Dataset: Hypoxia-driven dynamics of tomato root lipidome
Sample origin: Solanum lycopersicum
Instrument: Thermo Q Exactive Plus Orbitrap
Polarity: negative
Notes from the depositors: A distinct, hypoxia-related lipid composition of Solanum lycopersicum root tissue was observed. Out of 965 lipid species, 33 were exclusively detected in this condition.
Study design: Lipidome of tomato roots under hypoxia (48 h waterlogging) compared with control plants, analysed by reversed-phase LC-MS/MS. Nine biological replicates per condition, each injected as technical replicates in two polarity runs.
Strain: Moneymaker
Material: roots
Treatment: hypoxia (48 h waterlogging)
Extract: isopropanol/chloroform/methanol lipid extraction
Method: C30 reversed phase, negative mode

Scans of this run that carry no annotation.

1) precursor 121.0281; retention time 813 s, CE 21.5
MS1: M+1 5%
51.884 = 0.02
61.224 = 0.02
94.028 = 0.03
97.266 = 0.05
102.162 = 0.02
121.028 = 1.00

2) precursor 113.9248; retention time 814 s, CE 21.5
52.985 = 0.02
57.033 = 0.02
59.049 = 0.02
68.994 = 0.71
69.998 = 0.65
97.930 = 0.13
113.925 = 1.00

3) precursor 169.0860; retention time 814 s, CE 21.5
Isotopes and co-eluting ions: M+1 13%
57.012 = 0.03
71.049 = 0.07
83.049 = 0.05
97.064 = 0.06
123.080 = 0.04
125.096 = 1.00
126.099 = 0.03
128.050 = 0.03
169.086 = 0.38

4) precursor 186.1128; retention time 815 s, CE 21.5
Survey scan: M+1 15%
125.096 = 0.72
142.094 = 0.04
142.897 = 0.13
158.892 = 0.20
186.113 = 1.00

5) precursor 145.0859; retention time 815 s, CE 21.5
83.049 = 0.04
99.924 = 0.06
100.932 = 0.55
101.060 = 0.03
101.932 = 0.06
115.919 = 1.00
116.920 = 0.12
116.927 = 0.05
145.086 = 0.04

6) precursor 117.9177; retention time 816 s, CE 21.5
99.924 = 1.00
100.924 = 0.16
101.923 = 0.04
117.918 = 0.39

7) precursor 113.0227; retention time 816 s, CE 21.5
68.994 = 1.00

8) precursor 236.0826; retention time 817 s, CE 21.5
91.930 = 0.18
103.919 = 0.27
135.993 = 0.09
174.009 = 0.34
176.024 = 1.00
178.040 = 0.86
204.940 = 0.10
223.102 = 0.08
236.085 = 0.18

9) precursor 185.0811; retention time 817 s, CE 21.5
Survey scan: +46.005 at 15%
56.984 = 0.07
125.096 = 0.31
140.899 = 0.64
141.091 = 0.89
156.894 = 1.00
168.896 = 0.08
185.081 = 0.60

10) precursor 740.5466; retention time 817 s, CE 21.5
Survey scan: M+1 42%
152.995 = 0.06
241.217 = 0.23
288.293 = 0.60
377.210 = 0.05
451.247 = 0.02
469.257 = 0.03
740.547 = 1.00

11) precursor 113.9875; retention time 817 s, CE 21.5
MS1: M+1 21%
59.049 = 0.04
68.994 = 1.00
69.998 = 0.84
70.896 = 0.12
97.930 = 0.20
113.988 = 0.20

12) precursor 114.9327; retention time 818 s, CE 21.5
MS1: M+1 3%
68.994 = 0.27
71.049 = 0.03
97.930 = 0.11
99.924 = 0.74
114.933 = 1.00

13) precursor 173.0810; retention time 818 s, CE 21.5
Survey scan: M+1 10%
59.012 = 0.07
75.007 = 0.03
99.924 = 0.12
100.932 = 0.06
111.080 = 0.54
115.919 = 0.14
116.927 = 0.15
122.895 = 0.03
129.090 = 0.05
129.877 = 0.08
173.081 = 1.00

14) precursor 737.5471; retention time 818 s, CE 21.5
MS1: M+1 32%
70.897 = 0.17
81.951 = 0.05
90.016 = 0.03
115.919 = 0.05
157.187 = 0.03
158.974 = 0.08
241.217 = 0.27
267.121 = 0.03
279.233 = 0.08
288.261 = 0.04
288.293 = 0.85
424.288 = 0.03
466.258 = 0.06
737.547 = 1.00

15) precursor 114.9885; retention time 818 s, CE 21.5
68.994 = 0.24
71.012 = 0.03
71.049 = 0.02
97.930 = 0.13
99.924 = 1.00

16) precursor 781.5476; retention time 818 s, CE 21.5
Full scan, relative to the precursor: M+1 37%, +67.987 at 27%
182.980 = 0.03
269.249 = 0.15
277.216 = 0.11
278.221 = 0.06
279.234 = 0.09
295.263 = 0.10
296.267 = 0.06
511.000 = 0.03
511.288 = 0.04
781.549 = 1.00

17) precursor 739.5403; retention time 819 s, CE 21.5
152.995 = 0.07
158.974 = 0.02
241.217 = 0.27
277.217 = 0.07
278.221 = 0.05
279.233 = 0.19
280.236 = 0.11
281.247 = 0.03
287.286 = 0.56
288.292 = 0.13
290.301 = 0.02
341.090 = 0.02
377.210 = 0.06
451.252 = 0.03
469.256 = 0.04
662.443 = 0.02
739.539 = 1.00

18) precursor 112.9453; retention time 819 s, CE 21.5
68.994 = 1.00

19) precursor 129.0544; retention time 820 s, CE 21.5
60.913 = 0.24
67.099 = 0.25
75.948 = 0.25
85.028 = 1.00
99.925 = 0.68
129.054 = 0.33

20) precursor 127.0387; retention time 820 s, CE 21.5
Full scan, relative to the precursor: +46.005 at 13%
51.496 = 0.24
54.625 = 0.19
59.619 = 0.22
70.476 = 0.24
70.767 = 0.40
70.771 = 1.00
83.049 = 0.63
127.039 = 0.40

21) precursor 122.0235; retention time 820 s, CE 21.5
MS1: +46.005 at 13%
71.051 = 0.28
78.110 = 0.05
94.028 = 0.32
122.023 = 1.00

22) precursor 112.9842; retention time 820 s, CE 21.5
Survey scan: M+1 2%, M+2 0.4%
68.994 = 1.00
112.984 = 0.10

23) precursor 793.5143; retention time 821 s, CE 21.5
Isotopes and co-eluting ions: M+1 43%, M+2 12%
69.947 = 0.01
85.031 = 0.01
108.012 = 0.01
116.874 = 0.01
169.053 = 0.01
793.515 = 1.00

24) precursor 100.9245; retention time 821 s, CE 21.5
99.924 = 0.34
100.898 = 0.01
100.904 = 0.01
100.925 = 0.35
100.932 = 1.00
100.963 = 0.01

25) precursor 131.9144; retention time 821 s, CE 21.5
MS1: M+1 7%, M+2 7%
99.924 = 0.09
100.932 = 0.07
115.919 = 1.00

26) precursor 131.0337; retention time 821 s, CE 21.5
85.065 = 0.18
87.044 = 0.45
99.924 = 0.38
113.925 = 1.00
131.034 = 0.23

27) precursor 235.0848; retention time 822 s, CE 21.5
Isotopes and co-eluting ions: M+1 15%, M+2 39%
52.993 = 0.16
90.932 = 0.57
102.932 = 0.27
103.919 = 0.21
106.927 = 0.29
128.984 = 0.36
145.016 = 1.00
146.958 = 0.51
173.012 = 0.41
176.025 = 0.24
202.939 = 0.34
203.940 = 0.19
217.889 = 0.19
227.944 = 0.17

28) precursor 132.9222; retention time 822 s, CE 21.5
100.932 = 0.08
115.919 = 1.00
116.919 = 0.05
132.922 = 0.20

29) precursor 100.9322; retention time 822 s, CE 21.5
99.924 = 0.33
100.898 = 0.01
100.925 = 0.30
100.932 = 1.00

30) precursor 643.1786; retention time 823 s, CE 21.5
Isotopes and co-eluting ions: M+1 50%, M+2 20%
75.900 = 0.03
87.951 = 0.03
100.932 = 0.19
115.919 = 0.49
155.876 = 0.03
158.974 = 1.00
184.838 = 0.04
211.934 = 0.03
316.289 = 0.04
340.250 = 0.03
457.239 = 0.04
531.203 = 0.03

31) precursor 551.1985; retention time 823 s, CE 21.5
59.106 = 0.04
68.994 = 0.05
71.198 = 0.06
71.202 = 0.09
71.205 = 0.07
104.204 = 0.03
112.984 = 1.00
146.448 = 0.03
257.952 = 0.04

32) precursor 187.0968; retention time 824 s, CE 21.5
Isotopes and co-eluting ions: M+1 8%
115.919 = 0.03
116.927 = 0.02
125.059 = 0.02
125.096 = 0.47
126.100 = 0.02
139.869 = 0.01
142.897 = 0.11
143.071 = 0.03
143.898 = 0.11
158.892 = 0.15
159.893 = 0.20
187.097 = 1.00

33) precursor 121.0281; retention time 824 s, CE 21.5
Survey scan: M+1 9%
70.853 = 0.02
71.585 = 0.02
94.028 = 0.03
97.263 = 0.02
97.269 = 0.02
121.028 = 1.00

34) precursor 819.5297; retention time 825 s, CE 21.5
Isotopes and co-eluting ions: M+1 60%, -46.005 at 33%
57.033 = 0.02
74.109 = 0.02
91.062 = 0.06
103.993 = 0.02
274.742 = 0.02
313.017 = 0.02
366.998 = 0.02
489.713 = 0.02
597.955 = 0.02
819.529 = 1.00

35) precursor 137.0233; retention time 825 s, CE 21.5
55.036 = 0.04
62.044 = 0.03
63.071 = 0.04
69.001 = 1.00
77.074 = 0.03
93.033 = 0.21
137.023 = 0.29

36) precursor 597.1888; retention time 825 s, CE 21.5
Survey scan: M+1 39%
71.087 = 0.08
71.091 = 0.07
77.926 = 0.03
100.932 = 0.16
112.984 = 0.13
115.919 = 0.40
158.974 = 1.00
282.207 = 0.04
530.286 = 0.04
566.173 = 0.05

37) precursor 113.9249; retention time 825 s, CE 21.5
57.033 = 0.02
59.049 = 0.03
68.994 = 0.61
69.998 = 0.59
97.930 = 0.12
113.925 = 1.00

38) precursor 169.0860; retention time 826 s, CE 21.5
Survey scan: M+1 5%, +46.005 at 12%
71.049 = 0.10
77.952 = 0.03
83.048 = 0.03
97.064 = 0.05
125.060 = 0.07
125.096 = 1.00
126.100 = 0.04
169.086 = 0.39

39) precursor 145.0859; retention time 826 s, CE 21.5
83.049 = 0.05
99.924 = 0.05
100.932 = 0.66
101.059 = 0.06
101.932 = 0.07
115.919 = 1.00
116.920 = 0.11
116.927 = 0.05
145.086 = 0.05

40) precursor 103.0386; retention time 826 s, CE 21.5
57.033 = 1.00
59.049 = 0.14
61.945 = 0.09
100.924 = 0.22
103.039 = 0.37

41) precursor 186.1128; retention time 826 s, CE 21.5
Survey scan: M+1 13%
71.019 = 0.10
71.024 = 0.05
83.943 = 0.03
125.096 = 0.65
139.889 = 0.03
142.897 = 0.11
154.897 = 0.03
158.892 = 0.15
169.085 = 0.03
186.113 = 1.00

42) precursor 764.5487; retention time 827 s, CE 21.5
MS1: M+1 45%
241.217 = 0.66
255.233 = 0.24
277.217 = 0.26
279.234 = 0.05
307.264 = 0.09
480.311 = 0.04
704.523 = 1.00

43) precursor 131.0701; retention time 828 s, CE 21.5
53.934 = 0.09
70.930 = 0.43
70.934 = 0.20
85.064 = 0.25
87.044 = 0.46
99.924 = 0.36
113.925 = 1.00
131.070 = 0.39

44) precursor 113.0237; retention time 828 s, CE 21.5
68.994 = 1.00

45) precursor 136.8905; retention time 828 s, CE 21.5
55.899 = 0.06
86.897 = 0.06
93.033 = 0.38
136.891 = 1.00

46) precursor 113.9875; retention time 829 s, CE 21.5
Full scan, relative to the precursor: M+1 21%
57.033 = 0.03
68.994 = 1.00
69.998 = 0.85
70.896 = 0.12
97.930 = 0.09
113.988 = 0.17

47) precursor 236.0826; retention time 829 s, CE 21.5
64.967 = 0.08
91.930 = 0.21
103.918 = 0.16
107.925 = 0.14
118.111 = 0.07
133.977 = 0.09
134.125 = 0.09
174.009 = 0.19
176.024 = 0.62
178.040 = 1.00
236.084 = 0.15

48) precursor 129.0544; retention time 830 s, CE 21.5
70.932 = 1.00
70.936 = 0.63
84.984 = 0.76
85.028 = 0.89
99.925 = 0.29
101.023 = 0.39
127.067 = 0.32

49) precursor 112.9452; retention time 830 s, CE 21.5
68.994 = 1.00

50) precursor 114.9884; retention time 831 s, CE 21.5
68.994 = 0.43
71.049 = 0.07
97.930 = 0.10
97.952 = 0.05
99.924 = 1.00
106.915 = 0.05
114.988 = 0.06

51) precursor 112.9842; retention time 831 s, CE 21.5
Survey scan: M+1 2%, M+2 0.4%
68.994 = 1.00
112.984 = 0.10

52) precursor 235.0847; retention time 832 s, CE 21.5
90.932 = 0.85
106.927 = 0.42
128.984 = 0.66
145.015 = 1.00
146.959 = 0.90

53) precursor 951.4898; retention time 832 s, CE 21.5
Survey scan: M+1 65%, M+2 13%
90.932 = 0.12
91.020 = 0.03
91.930 = 0.13
97.862 = 0.02
103.930 = 0.03
105.946 = 0.03
114.923 = 0.02
119.925 = 0.03
146.922 = 0.34
147.919 = 0.26
148.938 = 0.03
149.936 = 1.00
192.928 = 0.22
193.926 = 0.81
381.156 = 0.03
683.319 = 0.03

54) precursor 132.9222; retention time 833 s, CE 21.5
100.932 = 0.07
115.919 = 1.00
116.919 = 0.04
132.922 = 0.17

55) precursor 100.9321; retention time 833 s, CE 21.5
99.924 = 0.29
100.903 = 0.03
100.925 = 0.31
100.932 = 1.00

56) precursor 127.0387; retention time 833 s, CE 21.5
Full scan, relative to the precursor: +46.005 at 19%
71.195 = 0.44
71.198 = 0.47
71.201 = 1.00
71.204 = 0.39
83.049 = 0.99
103.899 = 0.32
121.829 = 0.34

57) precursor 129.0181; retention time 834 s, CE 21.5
84.984 = 0.55
85.028 = 1.00
101.023 = 0.26
129.018 = 0.58

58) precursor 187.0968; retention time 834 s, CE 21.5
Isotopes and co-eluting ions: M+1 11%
59.012 = 0.02
66.087 = 0.02
71.088 = 0.07
118.129 = 0.02
125.096 = 0.54
126.099 = 0.02
128.019 = 0.02
142.897 = 0.04
143.898 = 0.05
158.892 = 0.06
159.893 = 0.08
169.086 = 0.03
187.097 = 1.00

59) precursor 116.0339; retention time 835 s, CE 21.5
73.028 = 0.11
99.924 = 1.00
100.924 = 0.04
116.034 = 0.07

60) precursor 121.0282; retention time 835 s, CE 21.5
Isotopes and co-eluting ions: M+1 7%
67.381 = 0.02
70.805 = 0.17
94.028 = 0.04
110.301 = 0.03
121.028 = 1.00

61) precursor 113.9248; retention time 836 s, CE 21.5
51.911 = 0.04
68.994 = 1.00
69.998 = 0.76
70.911 = 0.28
85.022 = 0.04
97.930 = 0.11
108.863 = 0.05
113.925 = 0.67

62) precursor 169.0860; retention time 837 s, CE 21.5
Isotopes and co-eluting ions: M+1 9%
71.049 = 0.08
97.064 = 0.07
120.149 = 0.03
123.080 = 0.05
125.059 = 0.07
125.096 = 1.00
133.132 = 0.03
169.086 = 0.34

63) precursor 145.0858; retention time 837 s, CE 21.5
83.049 = 0.21
99.080 = 0.11
99.924 = 0.04
100.932 = 0.43
101.059 = 0.19
115.919 = 1.00
116.919 = 0.13
116.927 = 0.04
145.086 = 0.19

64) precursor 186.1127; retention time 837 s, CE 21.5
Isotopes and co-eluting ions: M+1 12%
51.962 = 0.03
81.868 = 0.03
125.096 = 0.68
140.861 = 0.03
142.897 = 0.04
158.892 = 0.07
186.113 = 1.00

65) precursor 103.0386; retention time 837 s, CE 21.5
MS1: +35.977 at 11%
57.033 = 1.00
59.048 = 0.14
76.881 = 0.08
103.039 = 0.38

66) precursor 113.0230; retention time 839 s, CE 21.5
68.994 = 1.00

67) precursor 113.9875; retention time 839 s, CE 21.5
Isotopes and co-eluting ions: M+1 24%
68.994 = 1.00
69.998 = 0.89
97.930 = 0.11
113.987 = 0.19

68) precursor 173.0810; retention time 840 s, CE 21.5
59.012 = 0.06
67.047 = 0.03
101.073 = 0.03
111.080 = 0.72
118.089 = 0.04
173.081 = 1.00

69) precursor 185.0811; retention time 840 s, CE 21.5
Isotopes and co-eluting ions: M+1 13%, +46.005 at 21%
59.012 = 0.13
123.080 = 0.19
125.096 = 0.36
140.899 = 0.36
141.091 = 1.00
156.894 = 0.60
185.082 = 0.73

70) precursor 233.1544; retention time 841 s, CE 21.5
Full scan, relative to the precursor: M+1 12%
62.896 = 0.01
83.049 = 0.01
135.993 = 0.01
142.172 = 0.01
225.900 = 0.01
233.154 = 1.00

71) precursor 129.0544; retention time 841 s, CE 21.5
65.890 = 0.34
73.935 = 0.31
84.984 = 0.32
85.028 = 1.00
99.924 = 0.31
129.054 = 0.62

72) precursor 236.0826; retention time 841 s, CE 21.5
103.919 = 0.24
174.008 = 0.29
176.024 = 1.00
178.040 = 0.99
201.917 = 0.12
234.057 = 0.13
236.083 = 0.34

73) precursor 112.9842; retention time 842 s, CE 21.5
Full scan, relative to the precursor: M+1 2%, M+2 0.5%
68.994 = 1.00
112.984 = 0.10

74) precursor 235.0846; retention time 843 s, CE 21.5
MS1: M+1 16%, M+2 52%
69.024 = 1.00
69.028 = 0.34
73.074 = 0.04
74.985 = 0.05
90.932 = 0.16
145.015 = 0.21
146.959 = 0.12
173.011 = 0.05
222.009 = 0.05
232.924 = 0.06
